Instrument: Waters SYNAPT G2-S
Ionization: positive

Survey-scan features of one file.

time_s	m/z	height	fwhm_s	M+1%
858	240.0020	4.2e2	85	-
858	384.0628	4.0e2	118	-
858	369.3832	3.5e2	36	-
858	121.1014	3.2e2	20	-
858	462.2903	2.7e2	25	-
862	399.0347	1.5e3	153	-
862	116.0708	1.5e3	48	-
862	265.0352	7.1e2	96	-
862	296.2947	6.5e2	73	-
862	133.0986	6.4e2	52	-
862	359.1234	5.7e2	174	-
862	158.0935	5.4e2	56	-
862	153.0919	3.6e2	80	-
862	258.9166	3.3e2	73	-
862	172.9746	2.8e2	40	-
865	403.0709	4.6e2	126	-
865	801.2420	3.6e2	20	-
865	198.1849	3.4e2	28	-
865	223.0648	2.8e2	65	-
870	323.1968	6.5e2	149	-
870	158.9523	5.2e2	36	-
870	418.0394	4.6e2	23	-
870	322.2132	4.3e2	28	-
870	313.1835	3.7e2	60	-
870	182.9881	3.6e2	118	-
870	427.3884	2.2e2	25	-
873	317.2182	6.7e2	25	-
873	375.9992	4.7e2	181	-
873	195.1126	4.7e2	118	-
878	155.9782	1.2e3	109	-
878	404.1740	1.2e3	28	22
878	307.0476	9.5e2	189	-
878	100.0760	9.0e2	33	-
878	184.9932	8.8e2	186	-
878	751.2314	6.5e2	93	-
878	171.0538	5.3e2	16	-
878	309.1877	4.9e2	25	-
878	157.0429	4.3e2	76	-
882	265.0011	1.0e3	69	-
882	360.1848	6.2e2	36	-
882	174.9729	4.7e2	138	-
882	376.9979	4.2e2	52	-
882	280.1896	4.0e2	48	-
882	415.2540	3.6e2	28	-
882	206.1200	3.6e2	20	-
886	265.0354	8.4e2	61	-
886	401.2374	7.8e2	96	-
886	209.1664	7.8e2	60	-
886	402.0718	6.0e2	53	-
886	210.1857	4.0e2	53	-
886	208.1323	3.9e2	53	-
886	233.9157	3.8e2	48	-
886	546.2741	3.6e2	36	-
886	295.1855	3.6e2	50	-
886	399.2487	2.7e2	28	-
890	550.3421	4.5e2	15	-
890	430.2424	3.7e2	52	-
890	137.0962	2.3e2	28	-
893	245.0270	1.3e3	138	-
893	240.9650	1.1e3	174	-
893	228.0896	8.7e2	194	-
893	199.9731	3.6e2	33	-
893	239.1463	3.3e2	33	-
893	120.1021	3.2e2	23	-
893	182.0809	3.1e2	56	-
893	104.1068	2.5e2	36	-
898	279.0117	1.1e3	92	-
898	227.1831	9.8e2	300	-
898	219.0508	8.0e2	45	-
898	316.9779	7.4e2	166	-
898	445.2609	5.4e2	278	-
898	171.9777	5.1e2	81	-
898	495.0206	4.9e2	76	-
898	136.0622	4.7e2	33	-
898	328.2098	4.6e2	61	-
898	371.3241	4.5e2	43	-
898	129.1024	3.3e2	85	-
898	521.0955	3.2e2	20	-
898	225.1477	3.1e2	43	-
898	168.0471	3.0e2	61	-
898	254.1380	3.0e2	45	-
902	612.1702	1.1e3	23	-
902	143.0139	1.1e3	169	-
902	158.9591	7.6e2	76	-
902	356.9869	7.2e2	106	-
902	479.0484	4.2e2	65	-
902	204.1143	3.9e2	20	-
902	365.0515	3.6e2	25	-
902	249.1955	3.4e2	76	-
902	225.1957	3.2e2	32	-
902	280.1928	3.2e2	28	-
906	299.0205	1.0e3	61	-
906	351.0918	4.4e2	40	-
906	251.0420	4.0e2	48	-
906	132.0783	2.2e2	32	-
910	189.1346	1.4e3	23	-
910	240.2670	7.5e2	60	-
910	220.9911	7.0e2	118	-
910	701.4103	4.0e2	45	-
910	306.3071	3.8e2	41	-
910	119.0880	3.6e2	60	-
910	600.4640	3.3e2	45	-
915	348.3254	6.2e2	61	-
915	468.3879	4.9e2	52	-
915	234.1860	3.7e2	25	-
918	799.2489	1.4e3	48	-
918	357.2492	7.5e2	37	-
918	413.2642	6.2e2	147	-
918	839.2254	5.5e2	15	-
918	125.0596	3.4e2	37	-
918	693.1809	3.1e2	48	-
922	105.9541	7.1e2	145	-
922	237.1608	5.4e2	41	-
922	284.0495	4.2e2	32	-
922	361.0192	3.4e2	37	-
922	418.9954	3.3e2	23	-
926	103.9558	1.3e3	308	-
926	210.1584	7.7e2	53	-
930	235.9130	6.1e2	53	-
930	773.6018	4.9e2	17	-
935	192.8883	1.3e3	82	-
935	766.6919	8.3e2	28	-
935	475.0015	7.6e2	147	-
935	210.1564	7.0e2	175	-
935	792.7062	6.2e2	57	-
935	280.0966	5.3e2	25	-
935	740.6749	4.0e2	33	-
938	813.6330	1.5e3	37	46
938	801.6343	1.3e3	33	-
938	775.6201	1.1e3	17	-
938	799.6733	1.0e3	15	-
938	358.0682	1.0e3	50	-
938	833.7351	7.8e2	42	-
938	761.5970	7.6e2	32	-
938	787.6024	6.9e2	159	-
938	325.9862	6.6e2	65	-
938	804.7019	4.4e2	20	-
943	780.7039	1.5e3	25	-
943	400.9833	1.3e3	134	-
943	194.8867	1.3e3	72	-
943	830.6610	1.2e3	25	-
943	787.6198	9.5e2	32	73
943	787.6705	9.1e2	37	66
943	825.6963	7.5e2	24	-
943	832.7364	6.7e2	40	-
943	268.9961	6.6e2	94	-
943	807.7257	5.9e2	37	-
943	210.9910	5.8e2	94	-
943	252.1965	5.3e2	57	-
943	149.0447	5.3e2	146	-
943	233.9161	4.9e2	45	-
943	755.6938	4.8e2	20	-
943	797.6599	4.8e2	28	-
943	196.8857	4.1e2	25	-
943	363.3104	4.1e2	101	-
943	225.0076	3.5e2	77	-
947	827.6497	1.4e3	25	43
947	343.0148	1.1e3	151	-
947	813.6917	1.1e3	24	51
947	839.6561	8.1e2	17	-
947	233.9139	6.2e2	52	-
947	270.9757	5.1e2	82	-
947	509.4536	5.0e2	33	-
947	793.7155	4.2e2	24	-
950	827.7075	1.5e3	20	-
950	549.4864	1.3e3	37	38
950	601.5165	1.3e3	149	-
950	209.0115	1.3e3	134	-
950	209.9146	1.2e3	65	-
950	291.9936	1.0e3	57	-
950	841.7189	1.0e3	24	-
950	282.9936	8.5e2	89	-
950	839.7057	8.1e2	33	-
950	286.9884	6.8e2	101	-
950	209.2001	6.4e2	62	-
950	807.7162	5.8e2	62	-
950	773.6550	5.4e2	52	-
950	299.0432	5.4e2	20	-
950	790.6486	4.5e2	28	-
950	122.9809	4.2e2	49	-
950	191.0550	4.1e2	62	-
950	371.3278	3.3e2	40	-
955	537.4857	1.5e3	37	-
955	801.6906	1.5e3	33	55
955	818.6583	1.2e3	28	65
955	523.4701	1.1e3	32	-
955	668.6176	8.6e2	28	-
955	211.9131	7.9e2	77	-
955	120.9825	7.8e2	73	-
955	563.5032	7.7e2	21	-
955	359.0096	6.8e2	77	-
955	252.9396	5.6e2	49	-
955	833.6656	5.2e2	21	-
955	416.9785	4.7e2	106	-
955	798.6670	4.4e2	32	-
955	179.0356	4.1e2	69	-
955	393.2961	4.0e2	62	-
958	815.7078	1.2e3	37	61
958	430.0875	1.2e3	42	-
958	267.9985	1.1e3	77	-
